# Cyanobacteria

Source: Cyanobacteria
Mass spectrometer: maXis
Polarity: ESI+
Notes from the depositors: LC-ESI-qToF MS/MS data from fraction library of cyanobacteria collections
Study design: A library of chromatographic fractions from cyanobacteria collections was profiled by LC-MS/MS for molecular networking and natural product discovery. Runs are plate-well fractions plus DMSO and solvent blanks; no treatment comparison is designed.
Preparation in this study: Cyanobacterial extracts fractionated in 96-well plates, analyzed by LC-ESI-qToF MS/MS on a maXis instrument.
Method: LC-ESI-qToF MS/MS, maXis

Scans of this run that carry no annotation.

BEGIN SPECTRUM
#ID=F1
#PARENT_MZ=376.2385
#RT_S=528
Product m/z|Abund
128.9554|100
167.0667|82
181.0573|73
234.1812|82
254.1940|71
258.0066|92
341.6994|90
365.1303|90
374.2264|84
374.2996|94
END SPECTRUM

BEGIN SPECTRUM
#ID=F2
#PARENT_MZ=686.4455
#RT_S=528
Product m/z|Abund
347.2408|13
354.2747|100
355.2790|30
360.2514|14
376.2466|26
377.2502|13
638.4278|22
640.4520|39
641.4562|16
684.4392|19
END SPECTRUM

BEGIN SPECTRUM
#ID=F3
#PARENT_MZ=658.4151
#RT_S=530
Product m/z|Abund
212.2030|14
263.2063|12
338.2648|12
346.2351|17
347.2413|25
354.2645|17
360.2446|13
376.2432|100
379.2297|13
616.4515|13
END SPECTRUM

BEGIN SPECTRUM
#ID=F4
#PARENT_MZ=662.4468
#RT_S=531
Product m/z|Abund
324.2522|18
346.2334|29
347.2413|36
354.2639|48
376.2438|100
377.2484|31
379.2332|23
388.2727|20
614.4394|19
662.4564|22
END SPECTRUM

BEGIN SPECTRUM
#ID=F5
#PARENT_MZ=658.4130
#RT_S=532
Product m/z|Abund
140.1081|18
190.1213|16
262.2128|31
307.1917|19
339.2797|17
347.2433|24
354.2629|23
376.2439|100
377.2490|31
379.2340|20
END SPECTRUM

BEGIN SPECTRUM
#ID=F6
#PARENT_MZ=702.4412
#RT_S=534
Product m/z|Abund
140.1047|11
158.1175|12
338.2658|20
360.2502|100
361.2530|20
365.1894|24
376.2456|12
392.2339|17
668.4523|28
700.4379|26
END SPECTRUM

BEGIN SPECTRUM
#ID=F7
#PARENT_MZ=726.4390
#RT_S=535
Product m/z|Abund
135.0817|11
262.1894|10
332.8905|10
335.2041|13
360.2554|18
376.2466|100
377.2477|35
385.2455|10
661.4450|10
726.4448|15
END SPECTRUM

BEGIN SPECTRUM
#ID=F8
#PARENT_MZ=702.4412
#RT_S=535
Product m/z|Abund
140.1082|20
158.1157|30
338.2702|45
360.2505|100
361.2529|39
365.1917|31
376.2426|28
378.2619|20
544.3589|21
668.4493|51
END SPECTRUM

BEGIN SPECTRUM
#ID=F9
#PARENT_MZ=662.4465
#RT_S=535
Product m/z|Abund
212.1981|20
338.2673|46
346.2330|20
347.2429|54
354.2640|43
376.2453|100
377.2508|18
379.2263|26
388.2710|19
616.4560|18
END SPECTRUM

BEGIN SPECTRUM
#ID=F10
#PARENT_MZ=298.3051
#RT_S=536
Product m/z|Abund
130.1267|31
151.1473|20
192.2153|18
200.2051|20
219.1114|18
228.2316|100
229.2386|24
237.2430|24
257.2465|42
267.7357|20
END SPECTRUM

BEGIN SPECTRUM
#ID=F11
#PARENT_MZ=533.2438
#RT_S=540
Product m/z|Abund
338.2719|29
354.2520|27
475.2339|24
491.2653|25
500.2202|44
501.2228|34
515.2431|100
516.2434|80
531.3640|32
531.3944|25
END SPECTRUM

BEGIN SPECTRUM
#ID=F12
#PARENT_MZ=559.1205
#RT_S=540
Product m/z|Abund
140.1009|7
210.1255|10
226.0986|7
279.1930|7
301.2139|18
302.2024|7
361.2541|7
362.2534|8
557.4844|7
559.1287|100
END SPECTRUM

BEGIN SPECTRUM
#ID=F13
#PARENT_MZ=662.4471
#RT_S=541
Product m/z|Abund
346.2367|11
347.2430|23
348.2471|5
354.2648|6
376.2469|100
377.2507|27
379.2326|15
392.2400|5
490.3521|8
616.4540|6
END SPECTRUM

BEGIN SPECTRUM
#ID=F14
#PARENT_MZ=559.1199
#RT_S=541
Product m/z|Abund
223.0657|7
279.1948|5
301.2119|100
302.2135|24
373.1040|8
374.1013|7
375.0998|5
538.2324|6
556.2463|6
556.3618|5
END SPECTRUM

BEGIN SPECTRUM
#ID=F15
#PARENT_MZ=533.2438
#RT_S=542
Product m/z|Abund
461.1890|11
471.1774|18
471.2554|14
485.1983|12
487.2498|13
500.2191|22
501.2257|18
505.2603|13
515.2451|100
516.2488|48
END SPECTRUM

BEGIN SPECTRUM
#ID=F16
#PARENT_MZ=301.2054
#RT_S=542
Product m/z|Abund
108.9213|33
179.1799|36
239.2370|47
240.2403|73
257.2477|72
258.2492|100
270.2891|35
280.1582|33
291.7422|54
295.1927|36
END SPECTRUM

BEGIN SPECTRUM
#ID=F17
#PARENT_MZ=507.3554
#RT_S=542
Product m/z|Abund
207.0973|50
221.1523|86
293.1725|35
393.2681|44
394.2651|27
405.2620|100
405.3149|25
406.2636|60
433.2951|33
489.3564|50
END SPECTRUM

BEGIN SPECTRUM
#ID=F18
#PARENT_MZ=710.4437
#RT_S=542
Product m/z|Abund
360.2480|32
376.2458|100
377.2493|27
378.2552|23
392.2216|16
664.4489|61
665.4542|24
707.4825|20
708.4485|17
710.4529|31
END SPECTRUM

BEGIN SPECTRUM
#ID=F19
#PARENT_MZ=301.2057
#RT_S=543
Product m/z|Abund
103.0776|28
150.1364|28
159.1397|24
240.2358|41
251.0977|31
255.1287|26
257.2470|76
258.2529|100
259.2879|24
260.2570|33
END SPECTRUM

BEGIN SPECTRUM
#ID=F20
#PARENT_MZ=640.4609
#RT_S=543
Product m/z|Abund
107.0866|11
155.1109|10
156.1021|12
174.1123|13
354.2650|100
355.2690|28
376.2476|15
377.2564|12
388.2679|10
437.1828|12
END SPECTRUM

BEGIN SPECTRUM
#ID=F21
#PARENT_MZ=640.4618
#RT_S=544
Product m/z|Abund
156.1046|6
174.1114|10
212.2008|10
336.2486|10
354.2635|100
355.2668|19
370.2578|6
376.2447|16
388.2685|10
640.4708|9
END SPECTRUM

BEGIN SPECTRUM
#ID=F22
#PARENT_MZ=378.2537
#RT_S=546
Product m/z|Abund
234.1808|28
243.9393|11
277.1875|13
281.0046|13
295.1958|11
305.6934|11
324.1105|11
331.2181|14
334.2284|12
376.2440|100
END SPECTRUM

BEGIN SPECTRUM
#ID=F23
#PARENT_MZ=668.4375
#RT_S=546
Product m/z|Abund
144.1004|20
174.1141|15
181.1727|13
311.1509|17
354.2660|16
376.2437|100
377.2473|21
625.4040|42
626.4202|16
668.4410|15
END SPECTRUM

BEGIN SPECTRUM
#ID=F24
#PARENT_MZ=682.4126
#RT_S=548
Product m/z|Abund
158.1182|11
338.2696|9
346.2405|12
348.2479|10
360.2490|33
376.2459|100
377.2517|12
379.2357|10
392.2229|9
640.4526|20
END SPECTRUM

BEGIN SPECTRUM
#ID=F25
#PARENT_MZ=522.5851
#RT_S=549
Product m/z|Abund
147.1174|96
156.1057|85
184.8856|83
354.2742|81
360.2520|94
361.2538|90
376.2622|75
391.8438|83
420.2590|100
481.9805|92
END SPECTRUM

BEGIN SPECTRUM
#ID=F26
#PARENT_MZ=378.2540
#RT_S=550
Product m/z|Abund
151.0958|5
152.0760|5
167.0666|6
168.0714|5
226.9520|5
309.1230|12
327.1230|5
358.2297|5
376.2447|31
378.2588|100
END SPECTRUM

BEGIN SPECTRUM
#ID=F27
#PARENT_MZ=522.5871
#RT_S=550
Product m/z|Abund
109.0663|8
177.1099|6
195.0649|6
220.9416|10
270.3136|10
335.1087|6
402.8210|6
437.7743|9
438.2366|8
522.5924|100
END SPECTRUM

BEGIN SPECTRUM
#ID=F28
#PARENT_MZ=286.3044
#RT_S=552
Product m/z|Abund
102.0938|4
116.1090|6
137.9679|5
156.9776|5
194.9710|4
200.1942|4
231.1790|5
267.1991|4
268.2948|7
284.2944|100
END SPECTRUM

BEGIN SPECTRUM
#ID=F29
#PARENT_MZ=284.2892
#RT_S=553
Product m/z|Abund
85.0219|77
116.1089|68
125.1308|71
128.1117|88
191.1855|72
201.2007|80
205.1983|77
231.1859|100
245.0099|77
260.1728|68
END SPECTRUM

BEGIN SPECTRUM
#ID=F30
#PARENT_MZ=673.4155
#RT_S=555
Product m/z|Abund
315.1927|19
334.2122|63
366.2033|40
381.2231|33
382.2211|21
625.4053|33
626.4081|28
627.4204|100
628.4241|43
629.4214|31
END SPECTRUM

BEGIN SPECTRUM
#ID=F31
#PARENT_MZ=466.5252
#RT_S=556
Product m/z|Abund
199.0717|5
223.9727|5
243.9393|6
251.1915|5
256.2991|6
264.9227|6
270.3080|6
351.8546|7
463.3530|5
466.5315|100
END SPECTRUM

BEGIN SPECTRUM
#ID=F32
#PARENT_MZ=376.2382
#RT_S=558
Product m/z|Abund
110.0979|46
158.9646|58
198.9933|51
203.1817|62
220.9336|100
228.2316|50
234.1941|63
296.2122|52
309.8660|50
333.9373|50
END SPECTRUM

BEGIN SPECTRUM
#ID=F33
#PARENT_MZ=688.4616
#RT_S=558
Product m/z|Abund
347.2383|27
354.2677|15
360.2460|21
376.2440|100
377.2467|16
379.2301|21
640.4474|31
641.4495|33
642.4708|24
688.4688|33
END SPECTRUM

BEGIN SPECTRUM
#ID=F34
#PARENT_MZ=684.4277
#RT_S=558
Product m/z|Abund
136.0760|8
246.1825|10
346.2342|6
347.2390|20
360.2485|8
376.2451|100
377.2467|10
379.2336|6
640.4515|14
642.4655|9
END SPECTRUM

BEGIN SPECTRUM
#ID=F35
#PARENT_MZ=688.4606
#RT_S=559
Product m/z|Abund
347.2439|22
348.2688|12
376.2458|100
377.2498|24
379.2315|10
392.2483|12
640.4542|17
641.4573|12
642.4666|18
686.4573|10
END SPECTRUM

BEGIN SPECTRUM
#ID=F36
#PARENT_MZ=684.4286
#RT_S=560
Product m/z|Abund
156.1381|15
262.2145|26
346.2379|19
347.2402|18
360.2492|25
376.2453|100
379.2347|15
530.3801|16
640.4507|17
642.4678|31
END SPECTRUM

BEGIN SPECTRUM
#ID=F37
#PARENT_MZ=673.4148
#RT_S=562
Product m/z|Abund
331.1865|20
334.2104|40
335.2193|14
363.2141|13
366.2020|13
381.2241|18
625.4070|12
627.4229|100
628.4270|37
673.4243|33
END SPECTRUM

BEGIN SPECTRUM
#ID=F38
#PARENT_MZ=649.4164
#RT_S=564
Product m/z|Abund
158.9692|18
207.0979|19
322.2124|17
333.2007|27
334.2115|100
335.2159|31
349.1987|15
351.2154|16
366.2029|48
603.4227|20
END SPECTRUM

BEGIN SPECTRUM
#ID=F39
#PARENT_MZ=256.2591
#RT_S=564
Product m/z|Abund
109.0999|5
117.0933|5
133.1021|5
160.9751|6
198.1212|4
200.2054|5
238.2469|5
241.8425|5
256.2617|100
END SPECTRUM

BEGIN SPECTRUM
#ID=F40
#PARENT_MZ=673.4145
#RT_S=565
Product m/z|Abund
229.0864|17
331.1886|39
332.1860|22
334.2102|34
381.2204|20
395.2033|32
429.2641|20
557.3749|20
627.4195|100
628.4228|18
END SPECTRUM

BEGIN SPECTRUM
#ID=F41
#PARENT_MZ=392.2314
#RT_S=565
Product m/z|Abund
163.1490|41
183.1176|32
213.1660|34
257.9560|34
268.7205|30
304.9631|39
346.2365|100
351.2090|30
353.3015|34
388.2204|34
END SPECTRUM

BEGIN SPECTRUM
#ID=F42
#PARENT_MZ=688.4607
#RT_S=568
Product m/z|Abund
346.2336|24
347.2412|31
348.2493|23
354.2644|30
376.2462|79
377.2471|21
392.2412|24
642.4656|100
643.4705|45
688.4668|27
END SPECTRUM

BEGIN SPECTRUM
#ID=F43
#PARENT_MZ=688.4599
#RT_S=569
Product m/z|Abund
262.2146|18
347.2407|75
376.2460|100
377.2488|28
379.2322|39
392.2386|26
642.4678|95
643.4758|46
644.4842|37
686.4555|29
END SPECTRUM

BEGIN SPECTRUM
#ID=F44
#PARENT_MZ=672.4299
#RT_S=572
Product m/z|Abund
229.0798|3
319.1862|7
331.1839|7
335.2169|3
376.2458|100
377.2498|24
381.2204|3
395.2075|4
627.4244|7
629.4440|5
END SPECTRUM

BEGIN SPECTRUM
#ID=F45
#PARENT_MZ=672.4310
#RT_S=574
Product m/z|Abund
219.0965|2
319.1895|4
331.1857|5
334.2124|2
376.2468|100
377.2493|27
378.2508|3
627.4199|3
629.4397|4
630.4400|2
END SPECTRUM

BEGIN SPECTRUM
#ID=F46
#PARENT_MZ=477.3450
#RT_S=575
Product m/z|Abund
260.9019|18
268.2930|18
279.1898|100
300.1818|17
389.2914|17
461.4745|20
474.8014|26
475.0934|20
475.3260|24
475.7993|18
END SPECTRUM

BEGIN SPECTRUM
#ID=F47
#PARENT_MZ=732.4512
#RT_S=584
Product m/z|Abund
158.9677|10
184.0776|10
226.9505|9
227.1384|11
305.2098|10
334.1155|10
376.2430|100
377.2494|22
378.2652|10
690.5101|9
END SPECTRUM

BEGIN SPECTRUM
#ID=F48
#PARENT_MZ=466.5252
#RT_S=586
Product m/z|Abund
172.1124|79
214.2485|79
242.2775|77
243.1040|100
243.9457|83
315.7945|75
329.2478|75
421.1459|83
464.3658|96
464.3958|96
END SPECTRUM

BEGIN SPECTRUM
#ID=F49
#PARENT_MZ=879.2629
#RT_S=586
Product m/z|Abund
158.9647|5
172.1143|16
471.1050|100
472.1080|19
473.1016|52
474.1046|12
475.0949|9
522.5983|22
523.5959|6
524.5980|6
END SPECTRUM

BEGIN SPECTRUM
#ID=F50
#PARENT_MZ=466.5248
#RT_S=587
Product m/z|Abund
172.1139|66
231.2189|85
257.8032|74
287.2084|72
333.8147|72
351.7068|71
365.1319|75
421.2652|77
423.3020|72
464.3204|100
END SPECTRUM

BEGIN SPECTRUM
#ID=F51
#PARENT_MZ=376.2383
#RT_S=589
Product m/z|Abund
150.0315|87
173.1360|81
174.1116|88
186.0544|100
263.0252|85
276.6943|98
282.0971|100
288.9240|92
319.2738|83
338.2104|92
END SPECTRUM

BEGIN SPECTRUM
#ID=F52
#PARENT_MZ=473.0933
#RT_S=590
Product m/z|Abund
128.1488|4
172.1140|14
204.1674|3
226.9575|5
268.0252|5
286.0366|6
288.0299|5
333.9228|5
471.1048|100
471.3299|9
END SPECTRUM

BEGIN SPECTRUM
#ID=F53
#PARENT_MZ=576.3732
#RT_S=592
Product m/z|Abund
226.9550|37
338.2512|42
361.2515|39
378.2508|35
441.8964|36
463.5606|36
486.3181|42
565.9081|72
573.4081|43
574.4064|100
END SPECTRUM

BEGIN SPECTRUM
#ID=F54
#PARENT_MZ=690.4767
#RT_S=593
Product m/z|Abund
346.2355|11
347.2426|39
348.2495|10
352.9057|9
376.2472|100
377.2467|17
379.2339|27
392.2366|11
490.3448|10
642.4735|10
END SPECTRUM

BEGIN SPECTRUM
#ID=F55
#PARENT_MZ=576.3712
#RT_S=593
Product m/z|Abund
133.0908|64
204.0882|60
226.9511|100
238.9095|70
262.9156|61
264.9268|64
306.8888|60
442.8577|64
448.8096|61
574.4023|93
END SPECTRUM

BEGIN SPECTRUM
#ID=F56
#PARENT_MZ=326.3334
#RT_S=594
Product m/z|Abund
116.1048|25
215.2229|23
220.2360|25
243.8807|19
256.2630|100
257.2662|55
267.2710|21
END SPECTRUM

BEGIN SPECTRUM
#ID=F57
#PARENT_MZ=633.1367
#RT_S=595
Product m/z|Abund
158.9626|21
263.1286|21
279.1883|26
294.9364|28
362.9272|41
376.2434|100
377.2447|36
430.9127|21
498.9035|24
598.4001|29
END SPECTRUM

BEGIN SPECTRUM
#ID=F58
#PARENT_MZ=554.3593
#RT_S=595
Product m/z|Abund
133.0838|92
226.9542|100
231.0733|54
252.8733|56
254.2805|60
373.0581|56
543.3857|95
551.8983|65
552.3931|59
552.6491|62
END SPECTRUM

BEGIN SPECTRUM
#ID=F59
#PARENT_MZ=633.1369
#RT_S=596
Product m/z|Abund
158.9644|39
226.9520|93
288.9207|26
362.9306|56
376.2439|96
377.2539|100
430.9155|92
498.9119|38
557.8007|20
631.4360|29
END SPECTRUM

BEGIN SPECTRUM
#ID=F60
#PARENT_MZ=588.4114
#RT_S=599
Product m/z|Abund
234.1784|3
281.9029|4
360.2480|5
376.2460|100
377.2494|19
378.2538|4
543.1327|3
554.3631|7
554.8736|4
584.8629|3
END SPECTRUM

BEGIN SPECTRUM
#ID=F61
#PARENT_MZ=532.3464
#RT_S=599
Product m/z|Abund
117.0932|69
195.1099|100
329.2403|97
395.7270|69
475.1975|72
522.9014|76
529.3726|72
529.4100|93
529.8743|64
530.0850|71
END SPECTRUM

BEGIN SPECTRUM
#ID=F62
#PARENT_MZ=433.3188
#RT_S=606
Product m/z|Abund
135.0523|15
158.9639|15
172.1167|11
184.8906|17
221.1467|12
226.9530|100
227.9536|17
320.2969|20
320.8661|17
321.8578|10
END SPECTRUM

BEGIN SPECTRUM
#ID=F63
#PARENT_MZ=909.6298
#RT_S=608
Product m/z|Abund
158.9624|20
174.8269|22
198.9826|20
226.9516|100
294.9400|22
362.9276|28
376.2448|27
430.9201|24
634.8741|24
770.8602|27
END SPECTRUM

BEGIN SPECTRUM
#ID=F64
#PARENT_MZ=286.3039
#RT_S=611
Product m/z|Abund
110.1044|23
125.9137|20
194.7768|21
220.9336|19
225.2083|23
239.7796|25
261.8872|19
268.3067|24
284.2932|100
284.3333|31
END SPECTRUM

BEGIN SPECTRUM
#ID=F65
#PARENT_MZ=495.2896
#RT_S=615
Product m/z|Abund
158.8739|17
158.9632|19
184.8947|14
226.9532|100
258.0399|15
262.8096|16
362.9288|27
363.2141|15
453.7898|19
492.5514|25
END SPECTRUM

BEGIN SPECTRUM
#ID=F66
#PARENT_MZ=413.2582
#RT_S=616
Product m/z|Abund
155.8877|31
260.0420|27
301.1445|64
302.1518|28
303.1560|28
371.1544|31
380.7287|34
410.4694|100
411.3072|46
411.4716|75
END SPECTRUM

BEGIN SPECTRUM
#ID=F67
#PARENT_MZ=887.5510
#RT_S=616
Product m/z|Abund
226.9514|16
413.2654|28
494.5659|13
495.3011|100
496.3062|21
497.3189|16
531.2415|15
591.2545|24
610.2742|15
885.5775|13
END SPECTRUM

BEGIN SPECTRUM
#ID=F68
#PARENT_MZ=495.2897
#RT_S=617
Product m/z|Abund
158.9626|23
226.9516|100
330.8130|13
362.9266|26
457.1408|14
464.2065|15
489.7991|16
492.5531|18
493.3048|20
493.5508|19
END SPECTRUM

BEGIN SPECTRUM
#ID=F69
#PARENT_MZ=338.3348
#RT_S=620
Product m/z|Abund
135.1201|29
143.0717|31
149.1332|57
156.1093|33
179.0689|29
233.2274|32
304.2979|42
321.3132|100
322.3126|50
336.1653|33
END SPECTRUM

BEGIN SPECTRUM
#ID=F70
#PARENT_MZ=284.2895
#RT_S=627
Product m/z|Abund
99.1231|100
216.9192|83
226.9584|73
231.8934|75
243.8881|92
244.1381|79
247.2422|71
250.9521|77
267.2833|98
279.8979|81
END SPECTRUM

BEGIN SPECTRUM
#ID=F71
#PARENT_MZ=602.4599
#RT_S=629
Product m/z|Abund
140.1049|26
158.1194|61
226.9517|68
338.2716|42
360.2525|100
361.2528|33
362.9280|30
376.2474|50
430.9142|24
600.4127|33
END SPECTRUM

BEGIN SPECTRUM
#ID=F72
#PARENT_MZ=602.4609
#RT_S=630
Product m/z|Abund
158.1166|24
226.9509|38
338.2650|44
360.2516|100
361.2547|23
362.9275|12
376.2473|14
377.2422|11
600.3603|11
600.4147|13
END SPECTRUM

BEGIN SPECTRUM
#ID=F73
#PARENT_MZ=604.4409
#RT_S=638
Product m/z|Abund
141.1091|42
158.9615|52
226.9546|57
234.1806|100
338.2745|44
360.2534|63
376.2464|81
393.2578|44
601.4651|77
602.4770|90
END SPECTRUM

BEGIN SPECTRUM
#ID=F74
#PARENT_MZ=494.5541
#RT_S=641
Product m/z|Abund
158.9681|22
226.9510|93
270.2436|66
298.2715|20
357.2017|19
381.2834|16
430.9213|16
469.8549|19
492.3994|100
492.5494|26
END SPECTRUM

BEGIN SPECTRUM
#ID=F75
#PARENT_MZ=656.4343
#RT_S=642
Product m/z|Abund
140.1072|48
158.1176|22
180.0988|28
252.8783|24
338.2706|25
339.2737|19
360.2525|100
361.2566|42
376.2496|19
654.4819|19
END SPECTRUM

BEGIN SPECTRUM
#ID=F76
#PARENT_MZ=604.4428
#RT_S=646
Product m/z|Abund
376.2466|100
377.2492|19
378.2489|3
END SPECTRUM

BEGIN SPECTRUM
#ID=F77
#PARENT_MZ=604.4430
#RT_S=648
Product m/z|Abund
226.9552|1
376.2463|100
377.2483|22
378.2507|3
602.4738|1
END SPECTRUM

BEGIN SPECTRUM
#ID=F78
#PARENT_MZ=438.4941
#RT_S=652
Product m/z|Abund
180.1084|61
214.2549|64
226.9495|69
227.0609|63
229.2827|61
242.2825|100
365.1810|67
370.0274|89
372.1860|70
373.8428|66
END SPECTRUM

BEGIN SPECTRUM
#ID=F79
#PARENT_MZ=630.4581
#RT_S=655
Product m/z|Abund
158.9604|9
226.9504|31
338.2701|27
362.9225|28
376.2449|100
392.3148|17
393.3123|9
430.9139|14
585.4920|13
628.4634|10
END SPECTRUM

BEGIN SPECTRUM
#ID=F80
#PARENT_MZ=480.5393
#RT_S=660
Product m/z|Abund
226.9588|40
242.2854|47
242.9241|43
243.9395|34
441.2980|100
448.0843|37
464.5160|47
478.5300|44
END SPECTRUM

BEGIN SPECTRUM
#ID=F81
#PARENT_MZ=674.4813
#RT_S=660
Product m/z|Abund
158.1156|15
181.1542|9
200.9477|11
338.2668|11
358.2405|11
360.2509|45
361.2593|9
376.2453|100
377.2501|31
604.4503|24
END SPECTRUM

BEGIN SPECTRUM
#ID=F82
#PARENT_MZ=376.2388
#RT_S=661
Product m/z|Abund
145.9493|35
158.9642|36
162.1237|44
226.0960|37
226.9524|35
260.8861|37
265.2636|36
308.8826|36
311.1289|60
374.2298|100
END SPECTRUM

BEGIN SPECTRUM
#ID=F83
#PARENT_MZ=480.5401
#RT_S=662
Product m/z|Abund
200.8650|32
211.2380|28
256.2583|26
280.8914|25
346.9445|33
382.0298|31
382.3021|26
414.8994|32
441.2940|100
477.4892|28
END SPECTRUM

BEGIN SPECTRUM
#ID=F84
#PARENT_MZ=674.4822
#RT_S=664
Product m/z|Abund
140.1082|10
158.1180|24
226.9535|10
235.1287|10
360.2500|100
361.2534|25
376.2443|13
378.2599|9
572.3944|10
656.4849|9
END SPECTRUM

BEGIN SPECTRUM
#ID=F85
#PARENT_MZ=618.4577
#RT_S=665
Product m/z|Abund
226.9545|19
358.2419|6
367.9087|5
376.2454|100
377.2486|39
392.2195|5
393.2341|5
488.8835|5
615.5853|5
616.4908|16
END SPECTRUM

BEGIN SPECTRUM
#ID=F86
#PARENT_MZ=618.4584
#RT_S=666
Product m/z|Abund
226.9508|8
361.2591|5
376.2466|100
377.2459|19
378.2408|5
392.2397|9
393.2267|6
615.5624|8
615.5978|5
616.4890|10
END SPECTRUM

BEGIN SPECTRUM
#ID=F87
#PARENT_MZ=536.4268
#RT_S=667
Product m/z|Abund
95.0872|13
177.1637|20
183.1149|16
185.1341|15
319.2448|12
444.3765|100
445.3753|43
532.8762|14
533.2576|12
534.4146|14
END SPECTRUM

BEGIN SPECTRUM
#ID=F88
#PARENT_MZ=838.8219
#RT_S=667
Product m/z|Abund
226.9524|100
362.9248|13
430.9143|40
431.9185|11
447.9039|11
498.9015|20
566.8863|37
634.8809|24
702.8685|44
770.8613|13
END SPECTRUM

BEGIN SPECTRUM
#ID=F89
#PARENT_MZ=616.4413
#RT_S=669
Product m/z|Abund
140.1080|8
158.1177|11
226.9533|9
279.1940|13
360.2528|100
361.2534|14
376.2446|13
377.2493|6
392.2398|11
614.4761|7
END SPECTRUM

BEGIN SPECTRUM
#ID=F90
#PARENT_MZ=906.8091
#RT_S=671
Product m/z|Abund
226.9512|100
362.9270|22
498.8957|16
537.2325|16
631.2435|18
632.2624|26
634.8810|16
702.8726|26
770.8622|19
903.6928|16
END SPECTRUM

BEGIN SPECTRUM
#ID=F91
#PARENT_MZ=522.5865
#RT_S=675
Product m/z|Abund
184.8878|40
252.8811|30
270.3145|87
320.8624|68
330.8459|31
341.2433|28
388.8498|63
456.8284|38
520.3941|100
520.5438|55
END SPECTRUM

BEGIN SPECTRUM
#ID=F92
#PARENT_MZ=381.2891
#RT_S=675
Product m/z|Abund
158.9760|8
165.0329|8
189.0741|8
203.0822|8
315.2072|15
342.2203|100
343.2237|15
344.2205|13
379.2673|19
381.2920|10
END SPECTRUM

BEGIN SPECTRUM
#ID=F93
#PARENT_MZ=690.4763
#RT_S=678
Product m/z|Abund
158.1119|13
226.9492|9
230.9372|8
330.2403|10
352.2484|8
374.2313|39
376.2408|17
434.2536|100
435.2534|30
688.5358|8
END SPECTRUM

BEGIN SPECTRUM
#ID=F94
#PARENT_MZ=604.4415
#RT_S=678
Product m/z|Abund
163.1824|13
226.9544|25
361.3420|12
362.9302|11
376.2452|100
377.2502|33
379.2653|11
406.3175|13
601.4642|12
602.4778|12
END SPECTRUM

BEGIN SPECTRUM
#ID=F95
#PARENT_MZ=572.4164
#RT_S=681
Product m/z|Abund
140.1059|39
158.1176|42
226.9472|18
338.2673|17
360.2500|100
361.2575|36
378.2629|15
430.9117|11
475.3030|16
569.3777|13
END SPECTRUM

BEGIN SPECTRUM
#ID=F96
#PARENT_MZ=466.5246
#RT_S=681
Product m/z|Abund
127.0708|34
159.9666|35
181.1594|35
223.1725|41
240.1585|49
362.9171|39
400.3133|38
422.8874|40
464.0610|41
464.5154|100
END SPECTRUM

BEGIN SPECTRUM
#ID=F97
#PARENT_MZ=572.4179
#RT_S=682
Product m/z|Abund
140.1074|6
158.1162|12
158.9614|12
226.9509|16
336.9246|6
338.2645|9
360.2506|19
439.1553|6
570.3524|9
572.4249|100
END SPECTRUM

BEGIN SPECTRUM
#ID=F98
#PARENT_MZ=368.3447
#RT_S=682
Product m/z|Abund
94.9492|6
252.8740|10
282.3145|100
283.3186|21
301.1703|7
308.3282|8
312.3193|6
324.3199|12
326.3414|47
327.3439|16
END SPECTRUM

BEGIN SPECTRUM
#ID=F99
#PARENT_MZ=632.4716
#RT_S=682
Product m/z|Abund
158.9631|57
226.9514|64
234.1853|24
235.1807|24
362.9287|100
376.2443|23
377.2456|22
421.2855|29
430.9125|62
498.8942|37
END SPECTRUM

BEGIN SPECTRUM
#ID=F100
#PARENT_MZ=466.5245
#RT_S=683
Product m/z|Abund
146.1198|47
158.9723|84
226.9508|100
256.9561|54
265.9670|44
352.8005|54
362.9242|53
368.3780|57
464.2644|58
464.5142|88
END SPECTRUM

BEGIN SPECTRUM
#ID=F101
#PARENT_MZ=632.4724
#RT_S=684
Product m/z|Abund
158.9640|36
226.9520|93
234.1850|59
294.9337|27
362.9285|45
376.2449|57
377.2477|29
421.2945|33
430.9154|100
630.4764|21
END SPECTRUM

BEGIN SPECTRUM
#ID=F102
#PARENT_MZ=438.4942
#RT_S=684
Product m/z|Abund
135.0310|54
214.2528|100
226.9567|53
242.2848|97
284.2990|51
305.2346|54
353.1372|59
371.1572|92
425.6797|62
436.3153|54
END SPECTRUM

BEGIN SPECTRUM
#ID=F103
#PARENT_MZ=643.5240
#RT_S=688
Product m/z|Abund
156.0999|48
216.1160|29
226.9502|56
234.1779|71
418.2590|67
419.2631|37
430.9157|41
432.3435|100
434.3633|33
641.4756|40
END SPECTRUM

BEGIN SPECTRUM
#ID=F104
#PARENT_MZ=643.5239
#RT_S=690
Product m/z|Abund
226.9513|100
252.1923|39
360.2486|40
376.2434|60
387.2670|34
418.2535|34
432.3415|51
433.3403|39
566.8819|45
627.5357|31
END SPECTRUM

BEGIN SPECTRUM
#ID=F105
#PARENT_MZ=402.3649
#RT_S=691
Product m/z|Abund
132.0809|45
132.1235|26
150.0927|100
150.9666|22
179.0467|24
198.0233|24
226.9618|24
265.9643|26
268.8480|21
399.2100|27
END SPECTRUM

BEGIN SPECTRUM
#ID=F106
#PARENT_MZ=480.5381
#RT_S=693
Product m/z|Abund
184.2217|78
226.9502|58
228.2359|58
242.2523|66
254.2764|74
255.2858|100
279.9528|63
392.4258|62
441.2934|71
478.5326|65
END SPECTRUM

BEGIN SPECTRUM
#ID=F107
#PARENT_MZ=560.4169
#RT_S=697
Product m/z|Abund
140.1068|51
158.1156|33
159.1204|17
180.0956|20
338.2661|14
360.2483|100
361.2537|24
362.2594|19
378.2608|14
558.5549|37
END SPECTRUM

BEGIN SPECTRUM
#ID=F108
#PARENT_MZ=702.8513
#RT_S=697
Product m/z|Abund
158.9630|39
226.9494|100
360.2427|20
362.9247|36
376.2470|34
430.9105|81
498.8950|48
566.8826|25
567.8774|14
700.6448|15
END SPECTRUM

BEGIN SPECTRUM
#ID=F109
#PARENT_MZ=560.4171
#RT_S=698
Product m/z|Abund
140.1069|9
158.1171|17
159.1198|4
226.9513|4
338.2676|33
339.2757|4
360.2488|94
361.2511|21
558.5557|16
560.4252|100
END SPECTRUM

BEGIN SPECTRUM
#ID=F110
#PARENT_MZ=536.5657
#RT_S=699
Product m/z|Abund
195.1118|43
217.2468|44
252.8781|45
284.2968|100
284.8198|44
482.5298|44
533.3162|57
533.3825|44
534.5485|81
534.6289|73
END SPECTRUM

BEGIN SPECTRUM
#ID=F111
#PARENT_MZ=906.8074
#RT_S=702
Product m/z|Abund
158.9656|20
226.9513|100
362.9290|40
430.9109|40
498.9023|15
538.2648|14
566.8793|14
634.8770|41
770.8593|18
904.5731|18
END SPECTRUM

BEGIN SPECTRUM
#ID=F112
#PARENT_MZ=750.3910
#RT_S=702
Product m/z|Abund
158.9665|12
226.9536|28
253.1108|10
447.9079|10
709.3799|100
710.3846|64
711.3812|83
712.3803|25
746.8488|11
747.8527|14
END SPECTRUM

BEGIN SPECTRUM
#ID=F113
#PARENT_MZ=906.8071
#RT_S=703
Product m/z|Abund
158.9638|12
226.9498|100
227.9505|15
430.9133|15
498.8983|18
566.8915|26
634.8829|21
692.8349|14
702.8625|11
770.8549|27
END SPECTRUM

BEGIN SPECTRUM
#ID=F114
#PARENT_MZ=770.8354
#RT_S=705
Product m/z|Abund
226.9514|100
294.9387|10
362.9234|29
417.0155|11
430.9117|25
498.8966|18
566.8865|42
567.8884|11
634.8776|17
702.8597|10
END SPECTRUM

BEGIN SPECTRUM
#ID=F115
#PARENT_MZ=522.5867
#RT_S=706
Product m/z|Abund
219.1032|33
270.3123|36
320.8651|45
330.8559|62
388.8485|64
485.2999|38
519.3760|58
519.4441|39
520.5532|38
520.5793|100
END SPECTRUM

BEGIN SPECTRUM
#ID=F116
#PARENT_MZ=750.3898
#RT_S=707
Product m/z|Abund
226.9536|3
653.3243|2
693.3466|4
694.3530|3
695.3527|3
709.3815|100
710.3873|53
711.3823|49
712.3831|21
713.3896|4
END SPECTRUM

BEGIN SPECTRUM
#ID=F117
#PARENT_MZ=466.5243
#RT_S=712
Product m/z|Abund
158.9691|51
184.8890|60
226.9488|100
242.2867|69
243.9429|67
256.2777|50
270.3221|53
419.2370|57
430.9237|90
463.7918|74
END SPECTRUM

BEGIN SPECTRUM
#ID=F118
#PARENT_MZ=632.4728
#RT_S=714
Product m/z|Abund
110.1022|5
158.9646|16
176.1397|4
226.9525|19
362.9272|26
376.2450|100
377.2498|39
378.2540|7
430.9122|17
498.9006|7
END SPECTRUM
